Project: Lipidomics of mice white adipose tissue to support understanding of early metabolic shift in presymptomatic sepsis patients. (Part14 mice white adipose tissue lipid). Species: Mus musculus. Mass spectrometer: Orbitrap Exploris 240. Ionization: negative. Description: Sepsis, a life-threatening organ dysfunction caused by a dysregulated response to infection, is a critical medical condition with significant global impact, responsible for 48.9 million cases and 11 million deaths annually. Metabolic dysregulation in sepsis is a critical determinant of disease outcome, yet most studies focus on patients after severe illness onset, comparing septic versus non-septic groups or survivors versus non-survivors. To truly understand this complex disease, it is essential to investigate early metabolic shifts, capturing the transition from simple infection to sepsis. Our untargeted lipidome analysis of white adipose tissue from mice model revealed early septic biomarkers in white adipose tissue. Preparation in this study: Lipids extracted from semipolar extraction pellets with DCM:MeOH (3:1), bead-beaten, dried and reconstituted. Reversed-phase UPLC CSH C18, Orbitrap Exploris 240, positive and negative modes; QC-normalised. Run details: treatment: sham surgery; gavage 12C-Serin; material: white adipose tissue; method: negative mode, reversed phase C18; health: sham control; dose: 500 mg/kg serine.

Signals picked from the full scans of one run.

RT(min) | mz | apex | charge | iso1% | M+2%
14.03 | 1193.231 | 8.0e5 | - | - | -
14.03 | 1380.220 | 5.7e5 | 1 | 92 | 75
14.03 | 1131.132 | 4.8e5 | - | - | -
14.03 | 1210.170 | 2.8e5 | - | - | -
14.04 | 996.078 | 1.5e6 | 1 | 98 | 58
14.04 | 1339.190 | 9.5e5 | - | - | -
14.04 | 1177.288 | 6.1e5 | - | - | -
14.04 | 1042.086 | 5.6e5 | 1 | 65 | -
14.04 | 465.111 | 5.2e5 | - | - | -
14.04 | 1041.084 | 3.9e5 | - | - | -
14.04 | 1342.189 | 3.3e5 | - | - | -
14.04 | 389.076 | 3.1e5 | - | - | -
14.04 | 1124.233 | 3.0e5 | - | - | -
14.04 | 1366.148 | 2.7e5 | - | - | -
14.05 | 1235.256 | 3.1e6 | 1 | 74 | -
14.05 | 1233.261 | 2.2e6 | 1 | 116 | -
14.05 | 995.077 | 1.5e6 | - | - | -
14.05 | 803.105 | 1.3e6 | - | - | -
14.05 | 805.105 | 8.5e5 | 1 | 53 | 24
14.05 | 1132.135 | 6.0e5 | 1 | 91 | 57
14.05 | 1114.229 | 5.4e5 | - | - | -
14.05 | 811.126 | 3.5e5 | - | - | -
14.05 | 1015.089 | 3.3e5 | - | - | -
14.05 | 1330.040 | 3.2e5 | 1 | 88 | -
14.05 | 1083.241 | 3.2e5 | 1 | 62 | 65
14.05 | 1340.067 | 2.9e5 | 1 | 77 | -
14.05 | 1292.157 | 2.7e5 | - | - | -
14.06 | 1154.163 | 1.6e6 | 1 | 112 | -
14.06 | 1121.226 | 1.1e6 | 1 | 67 | 40
14.06 | 1126.210 | 7.1e5 | 1 | 90 | 66
14.06 | 1125.210 | 6.3e5 | - | - | -
14.06 | 812.126 | 3.3e5 | 1 | 71 | -
14.07 | 1144.133 | 1.5e6 | 1 | 105 | -
14.07 | 637.589 | 4.4e5 | 1 | 35 | -
14.07 | 1364.142 | 3.6e5 | - | - | -
14.12 | 1278.299 | 7.7e5 | 1 | 107 | 98
14.12 | 1372.163 | 7.3e5 | - | - | -
14.12 | 1277.300 | 5.7e5 | - | - | -
14.12 | 1405.128 | 3.0e5 | 1 | 89 | 69
14.12 | 1489.085 | 2.9e5 | - | - | -
14.13 | 935.111 | 1.1e6 | 1 | 89 | 78
14.13 | 1206.097 | 8.9e5 | 1 | 91 | -
14.13 | 1214.128 | 7.2e5 | 1 | 109 | -
14.13 | 1181.196 | 6.4e5 | 1 | 70 | 66
14.13 | 1185.186 | 5.2e5 | 1 | 71 | 52
14.13 | 1375.171 | 3.0e5 | - | - | -
14.14 | 1153.189 | 2.7e6 | 1 | 72 | 62
14.14 | 1100.196 | 2.6e6 | - | - | -
14.14 | 1229.204 | 1.9e6 | 1 | 105 | 106
14.14 | 1151.192 | 1.9e6 | 1 | 110 | -
14.14 | 1150.144 | 7.4e5 | - | - | -
14.14 | 1226.222 | 4.9e5 | 1 | 51 | -
14.14 | 1344.161 | 4.7e5 | 1 | 131 | 109
14.14 | 1401.228 | 4.6e5 | 1 | 53 | -
14.14 | 1225.223 | 3.3e5 | - | - | -
14.15 | 1216.128 | 9.5e5 | - | - | -
14.15 | 1204.099 | 6.2e5 | 1 | 96 | -
14.15 | 235.926 | 5.6e5 | - | - | -
14.15 | 1140.243 | 5.2e5 | 1 | 75 | -
14.15 | 1139.243 | 3.4e5 | - | - | -
14.15 | 1343.159 | 3.3e5 | - | - | -
14.15 | 1140.109 | 3.2e5 | 1 | 74 | 83
14.16 | 1091.125 | 9.4e5 | - | - | -
14.16 | 1373.174 | 4.8e5 | 1 | 62 | -
14.16 | 435.082 | 4.6e5 | - | - | -
14.16 | 594.123 | 3.4e5 | 1 | 62 | -
14.16 | 1421.175 | 2.7e5 | 1 | 99 | -
14.16 | 1260.346 | 2.7e5 | - | - | -
14.17 | 1242.238 | 1.2e6 | 1 | 120 | 89
14.17 | 1320.258 | 1.1e6 | 1 | 86 | -
14.17 | 389.077 | 8.8e5 | - | - | -
14.17 | 1285.193 | 5.6e5 | 1 | 65 | 68
14.17 | 1181.175 | 4.2e5 | - | - | -
14.17 | 1260.174 | 3.7e5 | 1 | 66 | -
14.17 | 1296.133 | 3.6e5 | - | - | -
14.17 | 1294.148 | 2.7e5 | - | - | -
14.18 | 611.133 | 9.1e5 | 1 | 51 | -
14.18 | 1143.207 | 8.3e5 | - | - | -
14.18 | 1362.210 | 3.3e5 | 1 | 126 | -
14.18 | 1283.191 | 2.8e5 | 1 | 114 | -
14.19 | 521.083 | 3.0e6 | 1 | 39 | 24
14.19 | 1145.096 | 1.7e6 | 1 | 105 | -
14.19 | 1144.208 | 1.1e6 | 1 | 105 | -
14.19 | 1193.099 | 7.2e5 | 1 | 80 | -
14.19 | 1072.167 | 5.8e5 | 1 | 98 | 54
14.21 | 1101.191 | 2.3e6 | 1 | 48 | 37
14.21 | 1401.187 | 1.6e6 | 1 | 116 | -
14.21 | 1270.229 | 1.3e6 | - | - | -
14.21 | 1009.130 | 8.6e5 | 1 | 74 | 91
14.21 | 595.099 | 8.2e5 | - | - | -
14.21 | 596.102 | 6.1e5 | 1 | 60 | -
14.21 | 1297.121 | 4.7e5 | - | - | -
14.21 | 743.096 | 3.9e5 | - | - | -
14.21 | 1433.123 | 3.8e5 | - | - | -
14.21 | 1084.151 | 3.0e5 | - | - | -
14.21 | 1174.206 | 2.9e5 | - | - | -
14.22 | 1101.271 | 2.8e6 | 1 | 51 | 31
14.22 | 203.087 | 2.2e6 | - | - | -
14.22 | 1394.296 | 2.0e6 | 1 | 56 | 30
14.22 | 1347.323 | 1.8e6 | 1 | 127 | 109
14.22 | 790.145 | 1.5e6 | - | - | -
14.22 | 1321.121 | 1.4e6 | - | - | -
14.22 | 1325.110 | 1.1e6 | 1 | 53 | -
14.22 | 951.233 | 1.1e6 | - | - | -
14.22 | 242.943 | 1.1e6 | - | - | -
14.22 | 1474.123 | 9.3e5 | 1 | 103 | 82
14.22 | 729.177 | 7.7e5 | 1 | 51 | -
14.22 | 1376.249 | 7.4e5 | 1 | 90 | 60
14.22 | 203.074 | 7.4e5 | - | - | -
14.22 | 1191.101 | 6.4e5 | 1 | 85 | -
14.22 | 787.074 | 6.1e5 | - | - | -
14.22 | 1406.186 | 6.1e5 | 1 | 74 | -
14.22 | 227.493 | 5.3e5 | - | - | -
14.22 | 1430.316 | 5.2e5 | - | - | -
14.22 | 1436.311 | 4.7e5 | - | - | -
14.22 | 582.880 | 4.1e5 | - | - | -
14.22 | 227.022 | 4.1e5 | - | - | -
14.22 | 1488.087 | 3.8e5 | - | - | -
14.22 | 206.997 | 3.7e5 | - | - | -
14.22 | 1042.214 | 3.0e5 | - | - | -
14.23 | 1389.314 | 2.7e6 | 1 | 124 | -
14.23 | 298.047 | 2.6e6 | - | - | -
14.23 | 1100.273 | 2.4e6 | - | - | -
14.23 | 1099.272 | 2.2e6 | - | - | -
14.23 | 1321.537 | 1.9e6 | - | - | -
14.23 | 299.044 | 1.7e6 | - | - | -
14.23 | 1413.148 | 1.7e6 | 1 | 123 | -
14.23 | 952.234 | 1.2e6 | 1 | 76 | 77
14.23 | 671.099 | 1.0e6 | 1 | 45 | 41
14.23 | 1205.067 | 6.4e5 | 1 | 56 | 89
14.23 | 1039.218 | 6.0e5 | 1 | 78 | -
14.23 | 1366.215 | 6.0e5 | - | - | -
14.23 | 330.838 | 5.9e5 | 2 | 58 | -
14.23 | 1473.124 | 5.7e5 | - | - | -
14.23 | 819.156 | 5.0e5 | - | - | -
14.23 | 748.135 | 5.0e5 | - | - | -
14.23 | 1336.303 | 4.9e5 | - | - | -
14.23 | 1266.139 | 4.9e5 | - | - | -
14.23 | 1438.165 | 4.9e5 | - | - | -
14.23 | 331.087 | 4.8e5 | - | - | -
14.23 | 330.338 | 4.7e5 | - | - | -
14.23 | 1425.190 | 4.5e5 | - | - | -
14.23 | 330.588 | 4.5e5 | - | - | -
14.23 | 514.893 | 4.2e5 | - | - | -
14.23 | 315.058 | 4.2e5 | - | - | -
14.23 | 1464.207 | 3.2e5 | - | - | -
14.24 | 445.084 | 1.8e6 | - | - | -
14.24 | 1429.117 | 1.8e6 | - | - | -
14.24 | 462.116 | 1.1e6 | - | - | -
14.24 | 446.085 | 1.0e6 | - | - | -
14.24 | 1427.113 | 9.6e5 | - | - | -
14.24 | 678.604 | 8.6e5 | 1 | 54 | -
14.24 | 1432.121 | 5.9e5 | - | - | -
14.24 | 1334.304 | 5.5e5 | - | - | -
14.24 | 950.164 | 5.0e5 | - | - | -
14.24 | 805.195 | 4.6e5 | - | - | -
14.24 | 201.071 | 4.1e5 | - | - | -
14.24 | 728.108 | 3.9e5 | - | - | -
14.24 | 1352.118 | 3.1e5 | - | - | -
14.24 | 390.077 | 2.8e5 | - | - | -
14.24 | 655.159 | 2.7e5 | - | - | -
14.25 | 1337.267 | 2.1e6 | - | - | -
14.25 | 1130.265 | 1.9e6 | 1 | 95 | 50
14.25 | 1403.184 | 1.7e6 | 1 | 97 | 63
14.25 | 1129.263 | 1.6e6 | - | - | -
14.25 | 727.108 | 5.0e5 | - | - | -
14.25 | 1427.331 | 3.2e5 | - | - | -
14.26 | 859.690 | 1.9e6 | 1 | 49 | -
14.26 | 1420.245 | 8.7e5 | 1 | 99 | 106
14.26 | 817.158 | 6.2e5 | 1 | 69 | -
14.26 | 1489.084 | 3.7e5 | 1 | 73 | -
14.26 | 1429.319 | 3.4e5 | - | - | -
14.27 | 1410.215 | 9.9e5 | 1 | 131 | -
14.27 | 1353.314 | 7.8e5 | 1 | 71 | 71
14.27 | 927.677 | 3.6e5 | - | - | -
14.27 | 1453.255 | 2.9e5 | - | - | -
14.28 | 1327.199 | 1.1e6 | - | - | -
14.28 | 1443.250 | 8.6e5 | 1 | 125 | -
14.28 | 235.926 | 5.4e5 | - | - | -
14.28 | 1243.241 | 4.3e5 | 1 | 91 | 79
14.28 | 1320.257 | 3.2e5 | - | - | -
14.28 | 1242.238 | 3.1e5 | - | - | -
14.29 | 1325.204 | 7.1e5 | - | - | -
14.29 | 1163.162 | 6.5e5 | - | - | -
14.29 | 1329.195 | 6.0e5 | 1 | 59 | 33
14.29 | 1472.346 | 2.7e5 | 1 | 121 | -
14.30 | 893.155 | 2.7e6 | 1 | 85 | 78
14.30 | 803.105 | 1.1e6 | - | - | -
14.30 | 1362.209 | 9.2e5 | 1 | 102 | -
14.30 | 1285.193 | 7.4e5 | - | - | -
14.30 | 1283.192 | 5.6e5 | 1 | 95 | -
14.30 | 1481.141 | 3.2e5 | 1 | 122 | -
14.31 | 1357.188 | 2.2e6 | 1 | 56 | -
14.31 | 1143.207 | 1.0e6 | 1 | 111 | 105
14.31 | 1278.209 | 7.4e5 | 1 | 58 | 52
14.31 | 1360.184 | 3.0e5 | - | - | -
14.32 | 1257.287 | 9.4e5 | 1 | 102 | 107
14.32 | 1258.151 | 8.3e5 | 1 | 77 | 85
14.32 | 1287.247 | 4.8e5 | - | - | -
14.32 | 1185.326 | 4.7e5 | 1 | 96 | 99
14.32 | 1256.146 | 4.3e5 | 1 | 102 | -
14.33 | 1271.180 | 4.2e5 | 1 | 79 | -
14.35 | 1276.212 | 5.4e5 | 1 | 106 | -
14.36 | 1307.277 | 1.6e6 | 1 | 112 | -
14.39 | 1344.161 | 7.6e5 | 1 | 125 | -
14.39 | 1421.168 | 6.4e5 | 1 | 130 | -
14.39 | 1384.277 | 5.1e5 | 1 | 116 | 101
14.40 | 692.620 | 2.8e6 | 1 | 51 | 14
14.40 | 682.591 | 6.8e5 | 1 | 66 | 38
14.40 | 709.610 | 3.6e5 | 1 | 49 | -
14.40 | 1383.282 | 2.8e5 | - | - | -
14.41 | 1444.078 | 4.2e5 | - | - | -
14.42 | 1372.160 | 8.7e5 | 1 | 51 | 30
14.42 | 1343.160 | 6.1e5 | - | - | -
14.42 | 1287.190 | 4.6e5 | 1 | 50 | 37
14.42 | 1435.215 | 4.5e5 | 1 | 83 | 73
14.42 | 1305.227 | 2.7e5 | 1 | 76 | -
14.43 | 666.604 | 1.2e6 | 1 | 48 | -
14.43 | 1225.224 | 7.6e5 | 1 | 63 | 57
14.43 | 1355.288 | 4.3e5 | 1 | 118 | -
14.43 | 1223.225 | 3.6e5 | 1 | 117 | -
14.43 | 1349.156 | 3.4e5 | - | - | -
14.44 | 1102.192 | 1.1e6 | 1 | 49 | 23
14.44 | 1301.245 | 6.6e5 | 1 | 78 | -
14.45 | 1480.200 | 6.1e5 | - | - | -
14.45 | 1470.314 | 5.3e5 | - | - | -
14.45 | 1194.232 | 4.9e5 | 1 | 41 | -
14.45 | 1495.261 | 3.7e5 | 1 | 129 | -
14.45 | 1084.147 | 3.3e5 | - | - | -
14.47 | 203.087 | 2.0e6 | - | - | -
14.47 | 1457.202 | 2.0e6 | 1 | 132 | -
14.47 | 1463.333 | 1.9e6 | - | - | -
14.47 | 1367.152 | 1.8e6 | 1 | 135 | -
14.47 | 1173.289 | 1.7e6 | 1 | 109 | 94
14.47 | 1396.122 | 1.5e6 | - | - | -
14.47 | 1421.347 | 1.2e6 | 1 | 115 | -
14.47 | 1025.251 | 1.1e6 | 1 | 93 | 103
14.47 | 877.215 | 1.1e6 | 1 | 78 | 69
14.47 | 299.043 | 9.5e5 | - | - | -
14.47 | 1443.239 | 8.9e5 | 1 | 111 | -
14.47 | 875.144 | 8.9e5 | - | - | -
14.47 | 877.144 | 6.8e5 | - | - | -
14.47 | 803.196 | 6.5e5 | - | - | -
14.47 | 310.931 | 6.3e5 | - | - | -
14.47 | 203.074 | 6.3e5 | - | - | -
14.47 | 804.196 | 5.7e5 | - | - | -
14.47 | 1451.266 | 5.3e5 | - | - | -
14.47 | 1373.150 | 5.2e5 | 1 | 58 | -
14.47 | 349.343 | 4.6e5 | 2 | 53 | -
14.47 | 206.997 | 4.2e5 | - | - | -
14.47 | 878.133 | 4.2e5 | - | - | -
14.47 | 349.093 | 3.9e5 | - | - | -
14.47 | 201.071 | 3.5e5 | - | - | -
14.47 | 362.941 | 3.1e5 | - | - | -
14.47 | 1344.263 | 3.1e5 | - | - | -
14.47 | 970.193 | 3.1e5 | - | - | -
14.47 | 1207.060 | 3.1e5 | - | - | -
14.47 | 349.592 | 2.9e5 | - | - | -
14.47 | 348.843 | 2.7e5 | - | - | -
14.47 | 731.177 | 2.7e5 | - | - | -
14.48 | 1353.194 | 3.0e6 | - | - | -
14.48 | 965.194 | 2.0e6 | 1 | 92 | 87
14.48 | 298.047 | 1.7e6 | - | - | -
14.48 | 1396.575 | 1.4e6 | 1 | 110 | -
14.48 | 1396.529 | 9.7e5 | 1 | 96 | -
14.48 | 1395.574 | 9.6e5 | - | - | -
14.48 | 1359.189 | 8.7e5 | - | - | -
14.48 | 1399.569 | 8.1e5 | - | - | -
14.48 | 1474.210 | 6.6e5 | 1 | 126 | -
14.48 | 1263.141 | 5.8e5 | 1 | 106 | -
14.48 | 1432.113 | 5.1e5 | 1 | 52 | -
14.48 | 805.196 | 4.7e5 | - | - | -
14.48 | 1408.322 | 4.5e5 | 1 | 113 | 100
14.48 | 1083.150 | 2.9e5 | - | - | -
14.48 | 1225.130 | 2.9e5 | - | - | -
14.49 | 1233.256 | 2.8e6 | - | - | -
14.49 | 1477.207 | 1.1e6 | 1 | 117 | 75
14.49 | 1463.203 | 7.6e5 | - | - | -
14.49 | 1494.259 | 3.1e5 | 1 | 87 | -
14.49 | 1294.130 | 2.8e5 | 1 | 60 | -
14.49 | 508.876 | 2.7e5 | - | - | -
14.50 | 1343.262 | 6.0e5 | - | - | -
14.51 | 1426.336 | 5.7e5 | 1 | 105 | 101
14.51 | 1009.131 | 4.8e5 | - | - | -
14.51 | 693.623 | 4.5e5 | - | - | -
14.51 | 1282.285 | 3.3e5 | - | - | -
14.51 | 1279.281 | 3.1e5 | - | - | -
14.52 | 1488.230 | 6.1e5 | 1 | 60 | -
14.52 | 1484.235 | 5.9e5 | 1 | 120 | -
14.53 | 1434.213 | 3.6e5 | - | - | -
14.55 | 1343.163 | 2.7e5 | - | - | -
14.56 | 1361.207 | 1.0e6 | 1 | 135 | -
14.56 | 1283.194 | 9.7e5 | 1 | 118 | -
14.56 | 1383.109 | 4.0e5 | 1 | 98 | 105
14.57 | 1285.194 | 1.6e6 | 1 | 77 | 72
14.57 | 1426.169 | 3.4e5 | - | - | -
14.57 | 1347.163 | 3.4e5 | - | - | -
14.58 | 1315.206 | 4.4e5 | 1 | 54 | 52
14.58 | 1454.261 | 2.9e5 | 1 | 80 | -
14.59 | 1162.164 | 2.9e6 | - | - | -
14.59 | 1342.197 | 8.7e5 | - | - | -
14.59 | 1164.163 | 5.3e5 | 1 | 39 | -
14.59 | 1330.176 | 4.2e5 | 1 | 98 | -
14.61 | 1116.212 | 9.7e5 | - | - | -
14.61 | 1331.305 | 7.9e5 | 1 | 104 | 106
14.61 | 1350.233 | 5.5e5 | - | - | -
14.61 | 1360.267 | 4.2e5 | - | - | -
14.61 | 1259.344 | 4.0e5 | 1 | 82 | 93
14.62 | 1351.231 | 7.5e5 | 1 | 114 | -
14.62 | 1332.172 | 6.4e5 | 1 | 99 | 86
14.62 | 1425.340 | 6.0e5 | 1 | 116 | -
14.62 | 937.110 | 3.0e5 | - | - | -
14.63 | 1025.162 | 1.7e6 | 1 | 96 | 84
14.63 | 1383.296 | 1.6e6 | 1 | 88 | 63
14.63 | 1381.306 | 8.6e5 | 1 | 131 | -
14.63 | 1343.187 | 8.0e5 | 1 | 96 | -
14.63 | 1118.210 | 6.3e5 | 1 | 66 | 37
14.64 | 1225.226 | 9.5e5 | 1 | 79 | 63
14.64 | 1303.244 | 8.8e5 | - | - | -
14.64 | 1301.243 | 6.6e5 | 1 | 100 | -
14.64 | 1223.228 | 6.1e5 | 1 | 107 | -
14.64 | 1435.212 | 4.8e5 | - | - | -
14.64 | 1305.241 | 3.9e5 | 1 | 47 | -
14.68 | 299.043 | 8.5e5 | - | - | -
14.68 | 227.022 | 2.8e5 | - | - | -
14.69 | 1486.354 | 2.9e6 | 1 | 138 | -
14.69 | 1173.289 | 2.8e6 | 1 | 104 | 101
14.69 | 241.056 | 2.6e6 | - | - | -
14.69 | 387.097 | 1.5e6 | 1 | 27 | 21
14.69 | 298.047 | 1.5e6 | - | - | -
14.69 | 1248.307 | 1.1e6 | 1 | 96 | 63
14.69 | 1471.120 | 1.0e6 | 2 | 103 | -
14.69 | 1100.274 | 9.6e5 | 1 | 98 | 61
14.69 | 877.214 | 9.4e5 | 1 | 71 | 75
14.69 | 951.233 | 9.2e5 | 1 | 89 | 98
14.69 | 1099.273 | 8.3e5 | - | - | -
14.69 | 378.918 | 6.8e5 | - | - | -
14.69 | 680.620 | 6.8e5 | 1 | 58 | -
14.69 | 1469.612 | 6.6e5 | 1 | 125 | -
14.69 | 1381.222 | 5.5e5 | - | - | -
14.69 | 1495.359 | 4.2e5 | 1 | 116 | -
14.69 | 1483.342 | 3.6e5 | 1 | 119 | 105
14.69 | 1473.164 | 3.5e5 | - | - | -
14.69 | 367.849 | 3.0e5 | 2 | 72 | -
14.69 | 508.876 | 2.9e5 | - | - | -
14.69 | 206.997 | 2.8e5 | - | - | -
14.69 | 1493.353 | 2.7e5 | - | - | -
14.70 | 203.087 | 1.2e6 | - | - | -
14.70 | 1247.307 | 8.1e5 | - | - | -
14.70 | 1239.145 | 6.5e5 | 1 | 58 | -
14.70 | 1314.187 | 3.7e5 | - | - | -
14.70 | 446.905 | 3.7e5 | - | - | -
14.70 | 203.074 | 3.0e5 | - | - | -
14.70 | 201.071 | 2.9e5 | - | - | -
14.71 | 567.089 | 2.7e5 | - | - | -
14.73 | 789.144 | 3.9e5 | 1 | 74 | -
14.75 | 1452.262 | 3.9e5 | 1 | 125 | 87
14.75 | 1373.247 | 3.3e5 | 1 | 123 | -
14.76 | 1284.194 | 6.6e5 | - | - | -
14.76 | 1433.213 | 3.1e5 | - | - | -
14.77 | 1499.158 | 5.5e5 | - | - | -
14.77 | 1314.205 | 2.9e5 | 1 | 84 | -
14.78 | 1451.262 | 3.5e5 | - | - | -
14.79 | 235.926 | 6.1e5 | - | - | -
14.79 | 1435.209 | 6.0e5 | 1 | 94 | 73
14.80 | 1434.213 | 4.2e5 | - | - | -
14.82 | 1174.291 | 1.4e6 | 1 | 95 | 68
14.82 | 1173.289 | 1.2e6 | - | - | -
14.82 | 1301.245 | 7.2e5 | 1 | 126 | -
14.82 | 567.088 | 3.8e5 | 1 | 51 | 37
14.83 | 1223.228 | 6.1e5 | 1 | 102 | -
14.83 | 1278.301 | 4.5e5 | 1 | 87 | 83
14.83 | 1277.300 | 3.5e5 | - | - | -
14.84 | 803.105 | 1.1e6 | 1 | 78 | 62
14.84 | 1416.225 | 9.4e5 | 1 | 101 | 84
14.84 | 1225.226 | 9.3e5 | 1 | 82 | 57
14.84 | 1285.194 | 8.5e5 | - | - | -
14.84 | 1426.249 | 6.1e5 | 1 | 79 | 57
14.84 | 1296.224 | 5.9e5 | 1 | 59 | 35
14.84 | 1414.230 | 5.3e5 | 1 | 99 | -
14.84 | 1424.249 | 4.5e5 | 1 | 93 | -
14.84 | 895.155 | 4.5e5 | 1 | 61 | 18
14.84 | 789.144 | 4.2e5 | - | - | -
14.84 | 1405.212 | 2.8e5 | - | - | -
14.85 | 875.145 | 1.2e6 | - | - | -
14.85 | 876.145 | 1.1e6 | 1 | 85 | 49
14.85 | 1028.161 | 8.1e5 | 1 | 59 | 31
14.85 | 1405.326 | 4.9e5 | 1 | 115 | -
14.85 | 1406.191 | 4.7e5 | 1 | 79 | -
14.85 | 1288.192 | 3.6e5 | 1 | 52 | 25
14.85 | 1409.194 | 3.3e5 | 1 | 60 | 63
14.85 | 1335.363 | 3.0e5 | - | - | -
14.85 | 1333.362 | 2.9e5 | - | - | -
14.85 | 339.200 | 2.7e5 | - | - | -
14.87 | 1087.128 | 2.0e6 | 1 | 58 | 35
14.87 | 1086.129 | 1.8e6 | - | - | -
14.87 | 1026.163 | 1.6e6 | - | - | -
14.87 | 1175.179 | 1.3e6 | - | - | -
14.87 | 1439.193 | 1.0e6 | - | - | -
14.87 | 1444.183 | 6.6e5 | 1 | 52 | -
